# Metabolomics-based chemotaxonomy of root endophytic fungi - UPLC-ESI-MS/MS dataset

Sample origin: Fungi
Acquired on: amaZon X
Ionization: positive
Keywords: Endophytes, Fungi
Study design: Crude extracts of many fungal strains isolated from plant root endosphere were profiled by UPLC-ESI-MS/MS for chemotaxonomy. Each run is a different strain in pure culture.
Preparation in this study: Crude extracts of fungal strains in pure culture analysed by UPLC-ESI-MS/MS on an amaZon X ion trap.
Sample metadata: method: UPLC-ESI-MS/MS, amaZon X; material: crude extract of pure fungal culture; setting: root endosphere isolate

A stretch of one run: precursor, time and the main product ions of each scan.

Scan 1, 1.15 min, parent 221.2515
  110.993[91]
  111.116[42]
  122.052[19]
  139.052[51]
  149.116[35]
  161.012[42]
  163.084[26]
  172.866[25]
  175.960[20]
  193.053[73]
  200.972[87]
  201.901[30]
  204.084[100]
  205.080[40]

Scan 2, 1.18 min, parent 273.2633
  144.016[25]
  159.009[16]
  173.049[29]
  175.069[18]
  199.933[16]
  203.132[19]
  210.027[23]
  226.080[18]
  227.072[19]
  228.990[18]
  241.995[67]
  245.141[48]
  254.126[32]
  255.016[100]

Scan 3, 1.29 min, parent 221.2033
  111.092[100]
  111.991[53]
  121.062[42]
  123.142[42]
  150.959[31]
  161.836[47]
  163.032[82]
  173.055[32]
  175.022[90]
  185.959[39]
  190.980[34]
  192.965[36]
  201.052[63]
  202.983[33]

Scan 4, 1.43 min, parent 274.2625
  144.084[10]
  201.209[4]
  213.995[8]
  227.032[4]
  229.014[4]
  242.036[100]
  242.978[13]
  244.974[4]
  254.202[10]
  254.780[5]
  255.111[6]
  256.045[20]
  257.166[7]
  274.265[7]

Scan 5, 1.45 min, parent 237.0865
  111.069[6]
  139.054[7]
  152.961[6]
  159.151[6]
  161.072[12]
  175.130[19]
  177.055[9]
  179.014[19]
  189.177[15]
  191.060[10]
  192.993[9]
  195.031[100]
  217.055[39]
  219.038[38]

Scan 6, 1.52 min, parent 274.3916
  144.107[28]
  149.022[5]
  156.990[6]
  167.100[17]
  201.241[5]
  213.209[8]
  228.107[8]
  230.978[11]
  238.991[9]
  242.060[100]
  250.896[7]
  255.094[21]
  255.297[12]
  256.107[26]

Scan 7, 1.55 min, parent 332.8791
  147.039[80]
  148.118[4]
  152.022[4]
  195.022[5]
  206.958[3]
  235.958[5]
  247.053[4]
  257.835[5]
  287.043[5]
  313.219[100]
  314.244[24]
  314.999[40]
  315.321[3]
  316.043[6]

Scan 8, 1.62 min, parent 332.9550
  147.058[41]
  148.125[6]
  199.116[4]
  206.998[6]
  221.059[4]
  273.076[10]
  283.054[6]
  303.940[5]
  313.257[100]
  314.255[25]
  315.025[53]
  315.990[5]
  319.211[4]
  330.837[3]

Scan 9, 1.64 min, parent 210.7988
  104.970[3]
  119.116[50]
  123.130[34]
  149.177[16]
  159.115[38]
  167.213[49]
  177.179[8]
  182.095[44]
  191.082[11]
  191.897[65]
  192.172[4]
  193.054[100]

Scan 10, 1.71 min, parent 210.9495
  122.968[3]
  133.022[3]
  137.014[10]
  149.083[5]
  151.084[3]
  152.978[4]
  165.051[12]
  167.047[36]
  177.022[4]
  191.000[3]
  192.038[3]
  193.043[100]
  196.022[3]

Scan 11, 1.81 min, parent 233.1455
  104.957[38]
  135.148[36]
  147.022[63]
  153.053[54]
  169.084[62]
  175.069[83]
  187.181[45]
  188.008[58]
  188.803[54]
  203.032[51]
  212.965[89]
  213.900[45]
  215.030[100]
  216.910[42]

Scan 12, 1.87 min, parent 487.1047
  232.988[31]
  234.011[3]
  277.031[100]
  278.043[13]

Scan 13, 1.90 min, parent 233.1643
  139.021[69]
  161.113[40]
  163.090[30]
  177.078[62]
  187.111[60]
  205.053[38]
  210.216[30]
  213.038[68]
  213.915[100]
  215.057[37]
  216.054[44]
  217.084[26]
  221.146[52]
  223.053[48]

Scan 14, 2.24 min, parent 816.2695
  489.006[35]
  490.025[11]
  517.964[23]
  519.045[13]
  532.994[8]
  560.026[14]
  561.049[7]
  561.989[100]
  562.968[37]
  581.516[4]
  582.799[4]
  648.617[7]
  648.912[9]
  771.996[8]

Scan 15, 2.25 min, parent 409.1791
  193.036[8]
  210.049[4]
  237.982[3]
  250.985[3]
  255.042[24]
  258.953[3]
  260.022[19]
  280.991[14]
  282.005[100]
  283.023[4]
  326.978[4]
  357.961[6]
  387.030[8]
  393.992[7]

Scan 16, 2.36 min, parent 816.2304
  489.001[33]
  489.988[6]
  517.990[24]
  518.987[14]
  533.059[10]
  533.971[5]
  560.034[15]
  561.009[10]
  561.979[100]
  562.971[42]
  582.888[4]
  648.898[9]
  649.196[5]
  772.023[6]

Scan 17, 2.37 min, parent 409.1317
  192.956[7]
  209.016[5]
  211.066[4]
  238.007[8]
  255.043[27]
  259.024[6]
  259.989[17]
  281.028[17]
  281.994[100]
  326.915[4]
  357.985[13]
  379.931[4]
  387.016[9]
  394.002[8]

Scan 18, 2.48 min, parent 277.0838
  171.118[15]
  171.962[11]
  189.141[11]
  207.084[14]
  208.066[11]
  217.243[14]
  218.961[14]
  232.975[100]
  233.990[34]
  239.240[17]
  245.065[12]
  255.803[17]
  259.151[16]
  259.960[21]

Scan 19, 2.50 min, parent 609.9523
  277.094[47]
  375.015[31]
  395.723[32]
  410.772[37]
  503.052[89]
  545.954[60]
  546.989[60]
  563.051[100]
  564.127[40]
  564.984[84]
  580.247[61]
  580.488[31]
  580.797[70]
  581.128[69]

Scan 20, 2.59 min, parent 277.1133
  149.051[7]
  204.179[8]
  214.959[7]
  217.027[6]
  224.991[8]
  225.928[8]
  232.053[6]
  233.004[100]
  233.927[14]
  234.221[12]
  257.019[10]
  259.062[19]
  260.003[17]
  268.022[7]

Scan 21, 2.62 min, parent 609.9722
  277.004[55]
  410.802[26]
  477.903[35]
  503.068[42]
  511.054[100]
  512.185[32]
  545.982[50]
  547.001[64]
  548.032[44]
  563.045[41]
  564.954[60]
  582.460[25]
  590.839[27]
  591.147[43]

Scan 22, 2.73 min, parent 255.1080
  166.937[4]
  193.004[100]
  195.051[3]
  209.026[3]
  211.019[31]
  212.906[3]
  219.228[2]
  235.000[16]
  236.019[3]
  237.013[11]

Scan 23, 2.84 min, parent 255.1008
  165.018[7]
  167.070[8]
  177.089[2]
  177.962[3]
  191.092[2]
  193.018[100]
  195.057[6]
  209.010[6]
  210.979[34]
  213.036[5]
  219.008[8]
  235.053[43]
  236.073[4]
  237.057[25]

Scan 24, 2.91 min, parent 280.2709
  159.087[22]
  161.070[28]
  163.061[16]
  176.104[19]
  177.070[38]
  178.102[21]
  179.078[30]
  186.062[16]
  187.056[61]
  202.059[34]
  205.048[60]
  208.062[100]
  220.036[19]
  248.005[21]

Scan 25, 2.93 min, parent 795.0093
  478.065[2]
  487.032[3]
  491.968[3]
  502.019[6]
  503.023[2]
  505.029[6]
  518.987[3]
  520.047[8]
  530.010[19]
  530.966[5]
  546.029[11]
  547.991[100]
  548.967[22]
  567.652[2]

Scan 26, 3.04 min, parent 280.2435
  159.078[19]
  161.067[28]
  163.079[17]
  176.066[15]
  177.082[47]
  178.052[22]
  179.073[33]
  187.032[71]
  188.065[13]
  202.029[35]
  205.065[44]
  208.081[100]
  220.059[17]
  248.015[21]

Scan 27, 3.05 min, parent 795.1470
  491.011[3]
  502.049[7]
  503.019[2]
  506.028[2]
  519.973[6]
  521.026[3]
  530.020[13]
  531.061[4]
  546.031[9]
  547.061[5]
  547.997[100]
  548.977[21]
  568.013[2]
  569.011[2]

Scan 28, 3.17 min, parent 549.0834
  438.019[68]
  439.015[100]
  440.012[25]
  441.045[21]
  443.052[24]
  475.989[23]
  487.033[27]
  491.205[36]
  505.010[23]
  520.064[32]
  522.077[23]
  529.952[39]
  531.002[86]
  532.061[34]

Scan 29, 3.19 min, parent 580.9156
  302.011[100]
  335.092[25]
  434.962[19]
  521.892[19]
  542.993[20]
  544.015[43]
  545.037[28]
  546.015[24]
  548.950[19]
  561.135[26]
  561.903[22]
  563.040[24]
  564.129[18]
  579.203[16]

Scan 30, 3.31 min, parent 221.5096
  111.014[100]
  121.928[23]
  123.124[6]
  137.073[24]
  164.948[18]
  175.113[10]
  175.990[11]
  178.085[30]
  179.053[19]
  193.175[8]
  201.958[7]
  203.109[47]
  203.810[23]
  204.159[5]
